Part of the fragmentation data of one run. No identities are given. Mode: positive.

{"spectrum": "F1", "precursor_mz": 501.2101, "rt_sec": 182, "m_z": [99.081,131.047,145.079,167.069,202.102,221.099,238.049,238.142,252.097,261.107,283.152,287.089,291.119,346.104,351.102,378.179,384.172,475.168,481.245,499.131,499.231,501.212], "intensity": [9,10,10,11,10,9,9,11,8,8,10,8,11,11,8,8,10,8,9,11,10,100]}

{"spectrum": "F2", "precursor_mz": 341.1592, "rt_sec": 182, "m_z": [99.042,101.061,109.032,127.037,141.054,155.035,167.072,169.049,170.056,171.052,181.049,199.062,208.088,213.090,267.138,291.118,305.137,323.183,325.088,339.178,339.206,341.156], "intensity": [6,6,5,8,6,14,6,81,100,5,28,6,6,7,5,7,10,7,6,15,11,53]}

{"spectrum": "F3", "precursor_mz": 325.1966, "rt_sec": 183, "m_z": [81.068,127.107,131.084,139.080,145.102,155.077,155.106,160.098,181.047,191.111,205.121,207.104,224.138,255.169,256.844,269.126,281.178,289.174,306.206,307.188,323.181,325.199], "intensity": [7,6,6,5,6,6,7,6,8,7,8,6,6,6,6,6,8,9,7,9,45,100]}

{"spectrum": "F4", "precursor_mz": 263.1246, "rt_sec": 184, "m_z": [106.032,127.078,136.066,137.049,143.103,149.142,159.079,176.074,178.023,179.043,183.138,184.145,186.108,193.132,220.088,227.051,242.116,245.133,247.160,253.113,255.109,263.126], "intensity": [5,5,5,6,7,7,5,5,6,5,7,9,6,6,7,6,5,11,11,6,5,100]}

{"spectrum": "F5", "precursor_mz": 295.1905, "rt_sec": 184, "m_z": [95.086,111.082,123.080,125.096,133.059,135.082,143.107,145.102,147.118,149.097,159.119,166.125,167.109,183.103,193.123,203.102,237.089,250.154,277.178,278.183,279.135,284.741], "intensity": [55,45,93,41,77,47,59,65,46,73,91,42,51,83,49,43,66,59,59,43,100,44]}

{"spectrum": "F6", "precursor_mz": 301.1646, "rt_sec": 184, "m_z": [81.066,113.060,117.075,127.074,137.050,151.110,153.126,163.111,175.029,181.123,187.087,187.134,207.093,221.053,225.082,261.170,263.195,265.145,281.116,283.071,283.209,301.165], "intensity": [14,16,15,11,12,11,21,20,13,20,20,11,13,12,25,13,13,12,11,14,12,100]}

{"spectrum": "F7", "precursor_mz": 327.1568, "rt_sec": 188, "m_z": [81.069,122.037,123.081,133.065,137.059,146.070,151.113,156.102,163.074,169.090,185.135,215.142,245.086,284.116,291.200,301.084,307.156,312.166,325.100,325.161,325.197,327.152], "intensity": [7,7,9,11,21,4,6,7,7,5,4,4,4,4,13,8,5,4,4,31,100,13]}

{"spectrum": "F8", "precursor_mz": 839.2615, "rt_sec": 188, "m_z": [151.038,169.051,181.049,182.053,185.077,199.060,221.082,227.092,249.107,275.094,295.078,313.088,314.096,325.091,343.104,393.193,407.208,429.111,429.160,463.117,491.148,656.201], "intensity": [38,8,100,12,4,5,6,5,6,8,8,15,10,5,15,4,5,5,5,5,4,5]}

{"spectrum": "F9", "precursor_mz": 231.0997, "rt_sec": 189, "m_z": [85.029,100.084,111.044,117.052,127.112,132.041,135.045,147.078,148.073,171.085,173.026,181.094,192.091,199.074,203.982,205.033,208.218,209.093,215.083,216.038,229.183,231.099], "intensity": [8,5,5,6,5,6,6,6,7,8,5,7,6,5,7,6,6,6,5,5,6,100]}

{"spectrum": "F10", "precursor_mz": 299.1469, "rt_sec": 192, "m_z": [99.080,107.048,113.053,123.117,137.061,137.098,160.120,179.107,183.099,187.110,211.075,219.073,257.033,261.153,263.048,263.128,279.142,280.144,282.166,283.158,297.154,299.150], "intensity": [10,16,9,8,13,13,11,10,12,14,9,8,8,9,9,12,17,9,11,16,12,100]}

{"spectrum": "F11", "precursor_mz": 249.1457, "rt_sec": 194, "m_z": [105.073,121.064,127.006,135.080,139.075,162.061,163.035,165.069,173.130,175.086,177.021,179.093,199.067,207.098,210.047,214.108,215.021,217.089,218.099,220.099,239.061,249.145], "intensity": [6,7,6,7,6,7,8,6,8,5,5,9,7,7,5,7,7,6,5,8,5,100]}

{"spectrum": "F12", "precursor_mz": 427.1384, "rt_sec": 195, "m_z": [99.045,151.072,183.101,215.043,223.095,225.147,227.131,233.162,249.145,294.163,297.108,303.211,309.177,344.657,346.706,357.147,359.163,391.252,393.268,425.178,425.249,427.135], "intensity": [14,14,7,9,11,8,8,8,7,9,8,8,9,8,7,7,8,8,8,16,44,100]}

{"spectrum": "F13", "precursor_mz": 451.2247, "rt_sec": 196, "m_z": [99.045,123.070,125.099,127.077,157.107,158.994,163.119,168.069,185.147,187.082,206.080,210.081,269.083,279.180,332.136,394.216,415.241,417.165,431.276,435.254,449.219,449.252], "intensity": [17,27,20,18,17,17,20,17,17,18,17,17,16,16,16,23,19,25,17,17,100,90]}

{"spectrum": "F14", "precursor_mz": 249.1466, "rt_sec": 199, "m_z": [116.955,132.053,136.015,143.111,145.059,149.065,151.041,161.127,163.026,172.057,178.996,180.082,191.081,201.048,208.022,221.113,222.992,230.074,233.146,237.023,238.068,249.147], "intensity": [3,4,3,3,3,3,3,3,3,5,3,4,4,4,4,3,3,4,3,2,4,100]}

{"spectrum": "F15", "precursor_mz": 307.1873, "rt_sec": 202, "m_z": [99.040,115.081,125.060,127.076,145.101,151.069,153.128,161.070,170.123,187.109,198.083,214.092,252.221,261.064,261.193,263.167,273.175,282.141,287.172,305.135,305.172,307.189], "intensity": [7,10,7,8,7,8,8,7,7,9,7,11,7,7,7,7,8,9,7,20,15,100]}

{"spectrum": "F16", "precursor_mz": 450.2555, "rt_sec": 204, "m_z": [109.101,133.057,139.010,142.064,155.104,192.090,197.103,201.098,211.064,229.075,247.082,269.141,278.145,333.164,383.168,384.175,393.226,401.200,407.142,413.289,431.199,450.251], "intensity": [31,52,25,39,59,46,38,91,83,43,32,49,24,25,43,27,54,24,28,24,27,100]}

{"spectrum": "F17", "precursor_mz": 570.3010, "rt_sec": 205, "m_z": [86.095,107.086,124.988,137.058,145.104,173.127,184.073,184.100,185.070,201.132,247.130,283.148,351.184,373.153,417.177,444.165,446.138,567.263,567.309,568.333,568.404,570.309], "intensity": [7,11,5,9,6,5,100,4,5,6,6,5,4,4,5,5,5,7,18,7,4,39]}

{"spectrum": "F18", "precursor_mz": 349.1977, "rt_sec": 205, "m_z": [101.061,122.069,123.050,128.055,165.094,190.055,191.024,192.127,207.096,211.133,233.145,234.122,241.110,251.120,285.151,329.104,331.192,333.197,333.939,342.693,347.185,349.198], "intensity": [2,2,4,3,2,3,3,2,3,2,3,4,3,3,2,3,8,3,3,3,19,100]}

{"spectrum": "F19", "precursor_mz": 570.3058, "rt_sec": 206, "m_z": [105.071,119.084,125.000,129.097,167.042,184.072,185.072,191.070,229.126,239.099,267.164,327.132,361.114,363.195,378.104,385.129,567.243,567.276,567.315,568.312,568.344,570.308], "intensity": [5,6,10,6,5,100,5,7,5,5,7,5,5,5,5,8,6,9,23,12,9,43]}

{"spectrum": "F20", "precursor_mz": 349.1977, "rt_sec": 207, "m_z": [97.061,111.079,127.072,153.090,171.090,173.054,181.127,183.104,209.093,259.133,284.849,288.200,293.084,301.182,303.121,313.141,329.167,331.182,334.177,347.150,347.186,349.198], "intensity": [2,2,2,3,2,2,2,2,2,2,2,2,2,2,2,2,2,3,2,4,11,100]}

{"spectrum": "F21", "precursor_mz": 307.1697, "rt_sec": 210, "m_z": [107.048,131.048,133.072,145.067,147.078,148.110,152.044,163.113,173.101,181.084,187.116,188.111,189.134,209.115,213.134,221.063,223.075,236.088,263.098,291.156,305.158,307.173], "intensity": [56,100,11,11,10,11,12,11,12,17,40,11,13,12,17,14,13,15,17,10,35,66]}

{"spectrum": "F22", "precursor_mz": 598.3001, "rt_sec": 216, "m_z": [124.998,126.004,167.071,184.043,184.072,185.075,193.050,210.066,255.161,337.148,370.142,373.126,595.310,595.349,596.350,598.298], "intensity": [3,4,7,5,100,7,4,3,3,4,3,4,4,10,4,56]}

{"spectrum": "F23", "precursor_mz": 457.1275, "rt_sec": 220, "m_z": [83.051,120.014,127.111,132.086,135.099,181.055,202.106,215.137,235.102,290.154,304.132,319.148,328.045,377.194,382.149,403.277,413.098,419.286,421.173,454.279,455.160,457.131], "intensity": [4,5,5,4,6,6,5,6,6,5,5,6,7,5,5,5,11,6,5,7,8,100]}

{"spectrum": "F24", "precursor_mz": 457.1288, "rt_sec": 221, "m_z": [91.028,107.080,125.097,155.112,173.133,208.983,211.130,260.176,263.137,281.131,287.046,290.098,300.166,303.139,328.040,329.040,344.185,375.149,383.173,401.234,440.269,457.131], "intensity": [4,4,6,4,4,4,4,4,5,3,5,5,3,7,10,3,4,5,4,5,3,100]}

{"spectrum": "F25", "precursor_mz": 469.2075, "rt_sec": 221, "m_z": [99.045,139.070,163.003,175.110,184.120,195.104,199.149,205.118,207.101,212.142,217.081,225.074,263.155,303.201,314.141,335.220,354.143,367.206,409.221,431.248,449.253,467.261], "intensity": [11,11,22,16,11,14,13,11,15,11,13,22,15,13,11,15,12,13,14,19,12,100]}

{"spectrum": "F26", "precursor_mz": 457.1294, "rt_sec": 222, "m_z": [88.113,123.041,123.070,135.125,149.102,177.175,180.075,207.072,226.081,251.156,253.139,257.106,326.186,375.157,376.155,385.281,413.107,439.208,440.159,454.203,455.231,457.130], "intensity": [4,7,8,5,5,6,5,5,6,6,5,5,5,8,5,5,8,6,5,6,11,100]}

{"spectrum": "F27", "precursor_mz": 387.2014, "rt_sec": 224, "m_z": [95.081,107.099,127.073,133.093,141.088,157.086,167.110,173.139,199.030,249.088,285.164,297.745,301.079,311.071,314.149,323.090,335.151,335.217,369.263,385.168,385.200,387.202], "intensity": [27,21,22,34,25,37,60,23,23,23,32,25,26,23,24,54,22,41,32,30,37,100]}

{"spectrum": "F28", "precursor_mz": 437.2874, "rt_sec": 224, "m_z": [98.067,217.139,231.133,237.156,249.142,251.158,279.163,289.170,329.187,341.704,377.238,390.218,399.203,401.203,407.786,417.233,419.276,421.223,422.295,427.081,435.237,437.286], "intensity": [3,3,3,4,3,4,3,3,4,3,5,3,3,3,3,4,16,3,3,3,61,100]}

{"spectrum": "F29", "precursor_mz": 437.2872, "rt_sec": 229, "m_z": [131.106,155.110,159.116,169.071,173.115,217.142,223.101,228.121,233.112,239.093,251.123,359.266,363.220,378.244,403.242,417.254,421.221,421.249,430.229,435.236,435.270,437.286], "intensity": [2,1,2,2,2,1,2,2,2,2,2,2,1,1,2,4,1,2,1,23,24,100]}

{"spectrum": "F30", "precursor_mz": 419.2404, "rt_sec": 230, "m_z": [83.085,113.058,125.005,125.097,163.041,167.073,169.046,179.034,181.049,191.069,205.113,218.115,243.105,263.039,271.107,291.193,304.140,305.132,335.178,401.231,417.217,419.244], "intensity": [7,6,7,8,6,12,8,9,11,10,7,6,7,6,9,10,7,8,6,7,25,100]}

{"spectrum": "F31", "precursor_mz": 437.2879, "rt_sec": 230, "m_z": [86.092,121.066,136.116,163.114,175.107,223.126,262.135,277.217,295.113,356.193,357.181,364.126,389.689,403.261,417.256,418.262,419.277,421.228,434.259,435.236,435.270,437.286], "intensity": [1,1,1,2,1,1,1,1,1,2,2,1,2,1,2,2,5,2,1,25,39,100]}

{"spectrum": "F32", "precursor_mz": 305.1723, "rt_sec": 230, "m_z": [121.100,135.076,149.133,160.081,193.142,196.128,197.104,201.097,201.160,203.115,212.227,213.162,217.084,224.141,227.100,231.099,242.112,250.184,257.200,274.146,303.151,305.176], "intensity": [10,10,9,12,10,10,11,10,9,9,11,13,9,11,10,13,10,12,11,10,21,100]}

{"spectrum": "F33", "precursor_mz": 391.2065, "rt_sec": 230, "m_z": [123.038,125.086,137.064,159.118,162.067,212.094,225.118,227.128,231.116,281.143,298.134,302.136,315.205,331.178,336.067,357.165,359.242,373.201,389.121,389.192,389.225,391.210], "intensity": [2,2,3,2,2,2,3,4,2,3,3,3,2,2,2,3,3,4,4,23,5,100]}

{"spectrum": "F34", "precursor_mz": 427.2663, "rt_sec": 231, "m_z": [99.045,113.094,125.097,161.094,167.073,195.115,244.096,251.098,251.165,267.164,270.111,285.021,324.139,325.141,329.117,362.184,393.229,409.110,425.215,425.249,425.298,427.264], "intensity": [10,7,10,7,8,7,8,7,8,7,8,16,7,7,11,7,7,13,12,16,7,100]}

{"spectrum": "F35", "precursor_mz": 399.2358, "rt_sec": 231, "m_z": [136.117,150.052,156.079,165.044,177.095,178.053,180.139,193.155,229.049,229.119,237.050,273.101,289.096,361.241,363.252,375.813,379.271,383.196,397.098,397.165,397.220,399.232], "intensity": [6,6,6,8,6,7,6,6,6,6,6,6,6,8,10,6,11,6,7,10,14,100]}

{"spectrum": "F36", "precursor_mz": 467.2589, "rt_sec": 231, "m_z": [153.081,175.112,183.099,208.098,233.150,234.137,235.093,251.122,252.134,265.142,286.124,293.134,309.138,310.209,312.107,389.202,391.198,405.224,409.227,464.270,465.151,465.254], "intensity": [14,20,16,15,17,15,26,94,13,14,17,39,15,13,13,13,15,19,23,30,28,100]}

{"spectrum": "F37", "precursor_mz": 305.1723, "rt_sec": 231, "m_z": [109.065,125.061,125.094,136.950,143.109,157.020,157.108,159.119,164.054,166.069,173.124,207.099,208.101,213.121,217.071,229.115,233.160,251.202,288.193,289.151,302.100,303.150], "intensity": [60,81,60,60,60,63,63,60,74,72,84,100,72,81,84,67,77,100,63,86,72,67]}

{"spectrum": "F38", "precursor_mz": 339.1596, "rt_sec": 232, "m_z": [81.069,101.024,149.100,151.076,155.108,171.103,176.083,177.125,179.100,189.094,190.125,204.125,205.076,209.103,227.057,236.100,291.079,295.132,321.152,322.149,337.164,337.195], "intensity": [10,12,11,13,12,100,9,8,9,9,9,15,10,11,9,9,11,10,39,15,23,23]}

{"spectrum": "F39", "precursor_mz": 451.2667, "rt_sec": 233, "m_z": [171.101,195.100,225.110,245.135,249.147,250.150,251.125,309.164,333.163,335.183,336.196,349.198,361.192,377.193,393.223,411.170,415.209,431.267,432.273,435.270,449.254,451.269], "intensity": [5,2,4,3,3,2,2,3,3,25,4,6,2,4,13,2,3,3,3,2,44,100]}

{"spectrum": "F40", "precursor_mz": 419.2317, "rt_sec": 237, "m_z": [123.042,157.088,161.059,171.101,173.061,175.100,213.115,227.126,231.123,233.114,238.117,245.131,265.140,335.170,366.234,373.205,383.207,384.204,401.217,402.225,417.174,417.224], "intensity": [23,20,18,33,15,21,46,100,63,18,15,49,18,20,20,20,19,14,90,14,38,46]}

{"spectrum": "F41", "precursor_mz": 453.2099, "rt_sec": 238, "m_z": [139.075,139.111,150.082,151.070,157.020,168.180,183.102,207.097,209.076,251.126,261.146,265.142,291.158,309.164,335.180,340.652,371.137,393.224,433.254,450.257,451.265,453.210], "intensity": [2,2,2,2,3,2,3,2,3,4,2,2,4,7,2,2,3,2,6,6,54,100]}

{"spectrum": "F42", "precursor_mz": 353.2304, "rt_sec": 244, "m_z": [93.063,110.064,111.051,120.968,133.102,140.117,142.086,151.110,153.025,156.030,165.062,165.125,167.113,229.084,236.126,276.129,281.135,288.167,308.992,333.208,351.213,353.229], "intensity": [2,2,3,2,2,2,2,2,2,2,2,2,2,2,2,3,2,2,2,3,25,100]}

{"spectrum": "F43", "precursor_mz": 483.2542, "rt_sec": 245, "m_z": [80.022,93.073,123.042,129.046,147.083,149.099,177.130,198.086,218.970,225.107,267.121,277.151,293.176,303.084,309.169,369.190,463.302,465.311,480.259,481.236,481.275,483.254], "intensity": [19,12,17,11,16,14,14,13,14,16,15,13,13,16,13,12,23,11,16,48,34,100]}

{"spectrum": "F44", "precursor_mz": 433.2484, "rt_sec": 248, "m_z": [83.086,97.100,125.095,153.090,171.100,189.109,223.103,227.126,228.128,245.138,246.142,397.227,415.231,416.236,431.238], "intensity": [4,8,16,7,22,8,3,65,7,100,13,13,51,10,7]}

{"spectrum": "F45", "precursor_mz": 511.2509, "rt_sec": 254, "m_z": [99.043,109.102,125.092,143.101,161.098,217.165,223.118,223.137,265.105,267.119,283.160,291.122,297.122,313.089,360.191,386.714,433.241,508.331,509.237,509.271,509.306,511.249], "intensity": [11,6,8,10,6,9,6,9,6,12,9,7,6,7,8,7,6,7,20,28,30,100]}

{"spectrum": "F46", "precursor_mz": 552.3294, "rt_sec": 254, "m_z": [125.058,136.080,141.095,169.095,184.071,189.087,193.116,265.138,291.157,308.157,348.201,349.205,369.691,407.181,410.212,533.302,534.328,549.305,549.376,550.294,550.342,552.323], "intensity": [18,18,17,17,69,29,15,17,21,16,16,17,16,16,17,20,18,97,86,31,45,100]}

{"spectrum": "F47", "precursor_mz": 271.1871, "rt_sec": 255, "m_z": [102.056,125.059,135.112,151.066,155.086,157.070,165.086,168.152,189.111,190.111,197.058,199.143,211.087,213.083,214.090,217.087,217.211,226.179,254.260,258.130,260.071,271.186], "intensity": [8,8,10,10,10,11,9,8,9,8,8,10,11,8,9,9,10,8,9,8,8,100]}

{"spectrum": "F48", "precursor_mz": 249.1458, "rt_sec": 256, "m_z": [93.069,119.085,137.094,147.116,159.045,191.126,197.082,204.134,206.158,215.112,218.111,238.110,240.107,249.146], "intensity": [10,7,7,6,6,13,7,6,10,9,11,6,6,100]}

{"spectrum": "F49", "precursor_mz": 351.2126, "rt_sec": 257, "m_z": [109.100,135.080,147.074,149.113,173.084,175.113,187.147,205.125,213.111,235.166,245.071,251.120,259.128,279.212,281.182,291.182,303.208,314.092,349.165,349.199,349.237,351.211], "intensity": [4,4,4,5,4,5,4,4,4,5,5,5,4,5,4,4,5,6,6,19,6,100]}

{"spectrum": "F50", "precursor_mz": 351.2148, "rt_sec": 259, "m_z": [109.064,121.102,123.081,140.144,149.098,151.091,161.095,171.122,181.058,183.028,199.155,207.129,211.134,226.004,231.052,235.167,283.139,291.182,292.173,305.167,349.193,351.214], "intensity": [2,2,2,2,2,2,3,2,2,2,2,2,2,2,2,3,2,2,3,2,17,100]}

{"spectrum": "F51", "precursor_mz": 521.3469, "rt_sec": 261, "m_z": [120.047,121.103,123.043,159.119,175.105,177.084,184.072,213.126,230.135,233.111,333.178,347.179,419.279,461.283,491.253,501.270,503.309,505.338,518.315,519.223,519.299,521.343], "intensity": [5,5,9,6,8,7,6,6,5,5,7,6,5,8,6,6,8,5,12,5,100,65]}

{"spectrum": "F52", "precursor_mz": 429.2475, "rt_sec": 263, "m_z": [97.102,107.090,119.083,125.097,161.131,167.105,171.101,179.105,181.149,197.120,271.154,275.122,276.139,290.133,299.063,340.945,377.271,394.220,395.262,427.225,427.273,429.245], "intensity": [26,23,24,41,31,29,38,33,26,29,38,62,34,29,26,33,58,23,30,28,41,100]}

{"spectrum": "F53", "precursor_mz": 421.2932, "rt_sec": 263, "m_z": [125.095,162.065,169.074,187.115,191.106,201.088,215.116,223.008,261.104,283.169,303.123,361.228,401.215,401.263,402.268,403.283,404.277,405.151,413.162,419.242,419.273,421.291], "intensity": [5,2,3,2,4,3,2,2,2,4,3,3,3,4,3,9,3,2,2,29,29,100]}

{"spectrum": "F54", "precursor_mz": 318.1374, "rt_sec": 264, "m_z": [123.119,132.080,143.069,147.114,170.095,175.146,187.067,211.075,214.082,218.110,229.116,232.116,249.095,255.211,263.149,265.089,281.156,282.165,288.149,301.227,309.133,318.136], "intensity": [5,4,6,6,6,4,8,11,6,5,5,5,5,6,5,5,16,4,8,9,9,100]}

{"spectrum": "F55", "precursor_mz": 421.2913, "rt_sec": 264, "m_z": [105.068,123.080,130.021,135.081,149.095,154.026,169.057,171.081,233.072,249.104,261.146,265.172,307.149,357.239,361.240,402.269,403.156,403.283,404.290,419.246,419.273,421.293], "intensity": [6,5,5,6,4,5,5,4,4,8,6,5,4,6,5,5,5,9,6,44,44,100]}

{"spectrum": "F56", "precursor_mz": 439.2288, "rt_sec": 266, "m_z": [79.057,125.088,139.069,152.044,155.110,157.119,171.112,190.064,211.093,213.122,217.146,227.122,294.106,303.082,342.226,389.197,403.275,419.283,436.276,437.214,437.277,439.230], "intensity": [4,4,6,3,3,3,3,3,5,4,3,3,4,8,3,4,4,5,32,8,10,100]}

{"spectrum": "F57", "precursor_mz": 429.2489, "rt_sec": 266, "m_z": [97.100,111.080,123.041,151.119,155.108,157.083,189.113,207.096,217.134,227.128,245.104,253.141,275.126,293.190,293.216,313.140,339.197,395.277,411.234,413.256,427.183,427.258], "intensity": [57,60,40,42,59,54,49,42,64,77,39,60,62,39,55,55,39,77,49,100,44,59]}

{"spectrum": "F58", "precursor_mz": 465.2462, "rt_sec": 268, "m_z": [123.042,127.112,145.066,182.984,233.157,249.113,291.191,295.141,318.159,351.237,363.196,378.172,398.211,429.249,447.312,458.229,462.259,462.297,463.217,463.265,463.305,465.243], "intensity": [11,13,7,8,7,10,8,8,6,6,7,6,6,6,9,7,9,12,16,54,23,100]}

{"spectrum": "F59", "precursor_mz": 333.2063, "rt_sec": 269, "m_z": [79.059,129.053,131.084,145.104,158.040,170.019,171.113,173.132,196.103,211.865,239.068,241.197,249.102,271.052,273.156,275.090,279.232,291.116,300.172,316.211,331.187,333.208], "intensity": [11,8,7,15,8,6,7,25,7,11,7,8,7,7,8,7,15,7,7,8,71,100]}

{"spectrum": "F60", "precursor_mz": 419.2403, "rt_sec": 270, "m_z": [91.059,97.103,109.103,155.108,189.117,203.114,211.086,227.132,228.131,229.142,233.110,245.135,246.148,265.133,339.183,361.239,399.239,400.236,401.240,417.203,417.260,419.241], "intensity": [5,7,10,8,5,4,6,31,6,18,12,8,4,5,4,12,29,7,4,6,17,100]}
